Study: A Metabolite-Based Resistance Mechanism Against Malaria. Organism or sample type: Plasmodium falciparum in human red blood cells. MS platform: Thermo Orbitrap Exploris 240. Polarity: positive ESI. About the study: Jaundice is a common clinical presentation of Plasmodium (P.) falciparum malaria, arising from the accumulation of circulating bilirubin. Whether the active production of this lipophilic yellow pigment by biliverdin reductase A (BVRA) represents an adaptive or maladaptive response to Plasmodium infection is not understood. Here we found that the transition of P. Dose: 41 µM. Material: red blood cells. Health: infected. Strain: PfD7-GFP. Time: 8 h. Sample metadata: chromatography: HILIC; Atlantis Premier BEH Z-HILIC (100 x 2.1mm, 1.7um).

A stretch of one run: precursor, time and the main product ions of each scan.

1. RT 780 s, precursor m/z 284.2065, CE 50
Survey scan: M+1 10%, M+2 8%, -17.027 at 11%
mz_array = [61.5786, 61.8195, 89.5634, 94.4081, 94.8904, 97.3176, 153.1107, 195.5307, 228.4278]
intensity_array = [609, 611, 579, 578, 748, 649, 563, 649, 999]

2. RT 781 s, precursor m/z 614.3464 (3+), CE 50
mz_array = [181.2360, 185.7409, 218.2620, 269.4100, 393.9831, 609.7241, 1175.7826]
intensity_array = [735, 771, 814, 985, 999, 973, 839]

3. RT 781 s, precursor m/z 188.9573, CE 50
mz_array = [46.2076, 102.3255, 104.3859, 106.9047, 131.8958]
intensity_array = [396, 360, 461, 999, 427]

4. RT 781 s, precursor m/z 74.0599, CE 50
mz_array = [46.0651, 74.0602]
intensity_array = [999, 71]

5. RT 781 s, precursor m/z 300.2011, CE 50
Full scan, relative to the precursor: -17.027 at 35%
mz_array = [51.2009, 60.2776, 90.5598, 94.8357, 134.4038, 136.0625, 235.2178]
intensity_array = [886, 727, 824, 804, 807, 847, 999]

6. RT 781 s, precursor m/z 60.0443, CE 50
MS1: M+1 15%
mz_array = [42.0337, 43.0178, 60.0443]
intensity_array = [31, 376, 999]

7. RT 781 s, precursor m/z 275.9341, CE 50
mz_array = [52.1909, 52.5449, 64.3828, 77.4245, 84.0440, 93.8640, 136.9321]
intensity_array = [732, 841, 790, 775, 999, 739, 882]

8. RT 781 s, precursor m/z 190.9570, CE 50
mz_array = [44.8188, 57.5463, 91.7827, 108.9043]
intensity_array = [428, 391, 355, 999]

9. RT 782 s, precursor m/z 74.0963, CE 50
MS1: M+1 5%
mz_array = [46.0651, 74.0964]
intensity_array = [108, 999]

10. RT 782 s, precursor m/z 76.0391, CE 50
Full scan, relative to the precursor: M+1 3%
mz_array = [75.4132, 76.0394, 76.0943]
intensity_array = [560, 999, 722]

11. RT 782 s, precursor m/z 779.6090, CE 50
mz_array = [1047.7986, 1836.9393, 2276.0056, 5078.3350]
intensity_array = [784, 926, 861, 999]

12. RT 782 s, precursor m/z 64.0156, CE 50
mz_array = [41.1294, 41.5442, 41.6060, 42.5487, 43.9794, 45.3135, 47.3956, 48.7423, 50.1143, 50.1250, 50.1383, 50.1662, 50.3216, 51.9084, 51.9358, 52.0407, 53.7571, 61.3923, 62.4598]
intensity_array = [805, 871, 827, 821, 824, 813, 922, 877, 927, 862, 795, 868, 859, 814, 842, 840, 999, 958, 872]

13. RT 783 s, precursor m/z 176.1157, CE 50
mz_array = [60.0556, 61.0527, 61.0588, 70.0651, 71.0684, 72.0808, 73.0841, 113.0905, 116.0710, 117.0741, 131.1015, 159.0961]
intensity_array = [612, 104, 92, 836, 999, 43, 35, 37, 110, 294, 137, 98]

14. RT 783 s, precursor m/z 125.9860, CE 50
mz_array = [47.1354, 64.5659, 84.9598, 95.5861, 108.0444]
intensity_array = [398, 445, 510, 393, 999]

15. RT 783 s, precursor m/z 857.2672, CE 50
mz_array = [1066.0692, 2946.1934]
intensity_array = [970, 999]

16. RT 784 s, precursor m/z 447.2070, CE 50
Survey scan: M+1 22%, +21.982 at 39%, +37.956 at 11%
mz_array = [54.2130, 55.1900, 68.8223, 69.3572, 95.9279, 130.8911, 247.4207]
intensity_array = [775, 815, 895, 842, 833, 999, 902]

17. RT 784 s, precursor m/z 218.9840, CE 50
mz_array = [55.1004, 63.3459, 82.3618, 126.0898, 140.2211, 154.9413]
intensity_array = [844, 844, 843, 791, 892, 999]

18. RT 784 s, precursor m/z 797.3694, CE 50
mz_array = [84.0806, 86.0965, 110.0714, 123.1394, 231.1588, 561.2989]
intensity_array = [560, 623, 999, 374, 373, 415]

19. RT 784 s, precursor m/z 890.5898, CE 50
mz_array = [426.5356, 582.0672, 724.7964]
intensity_array = [835, 907, 999]

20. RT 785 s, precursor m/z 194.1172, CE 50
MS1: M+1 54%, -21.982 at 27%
mz_array = [58.0651, 107.0493, 135.0441, 194.1175]
intensity_array = [328, 241, 999, 655]

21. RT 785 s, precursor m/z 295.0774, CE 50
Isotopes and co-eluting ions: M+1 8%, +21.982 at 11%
mz_array = [79.7529, 94.8386, 112.3255, 139.8481, 202.2421, 222.8712]
intensity_array = [900, 876, 928, 999, 831, 781]

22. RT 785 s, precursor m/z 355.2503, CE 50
mz_array = [60.8885, 137.8870, 175.1186, 275.0273, 284.0236]
intensity_array = [820, 749, 999, 696, 821]

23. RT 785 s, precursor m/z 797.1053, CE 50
mz_array = [84.0804, 86.0963, 110.0714, 500.0896]
intensity_array = [677, 407, 999, 262]

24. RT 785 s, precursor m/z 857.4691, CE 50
mz_array = [586.7930]
intensity_array = [999]

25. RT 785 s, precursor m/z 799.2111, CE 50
mz_array = [84.0807, 110.0712, 220.0803, 517.8138, 560.2409]
intensity_array = [999, 813, 494, 609, 504]

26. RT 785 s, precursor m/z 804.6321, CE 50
mz_array = [228.4272, 365.2123]
intensity_array = [999, 845]

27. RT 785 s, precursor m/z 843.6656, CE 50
mz_array = [110.0712, 217.0922, 296.2163, 406.7965]
intensity_array = [999, 410, 371, 354]

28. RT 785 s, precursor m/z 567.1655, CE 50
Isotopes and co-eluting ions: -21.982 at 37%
mz_array = [63.9649, 77.5668, 84.6562, 125.8775]
intensity_array = [999, 827, 836, 890]

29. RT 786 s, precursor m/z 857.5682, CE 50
mz_array = [409.7006, 411.4220, 419.6906, 425.5559, 454.6931, 459.8187, 487.0987, 504.9917, 540.3454, 553.4884, 566.4700, 574.6028, 624.2278, 637.6569, 641.1778, 658.2955, 663.2141, 687.3000, 775.7805]
intensity_array = [779, 826, 702, 711, 736, 692, 651, 784, 715, 838, 670, 662, 698, 692, 959, 999, 666, 640, 669]

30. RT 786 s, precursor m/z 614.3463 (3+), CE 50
mz_array = [184.4589, 228.4274, 276.9095, 398.0462, 558.6563]
intensity_array = [608, 999, 592, 622, 614]
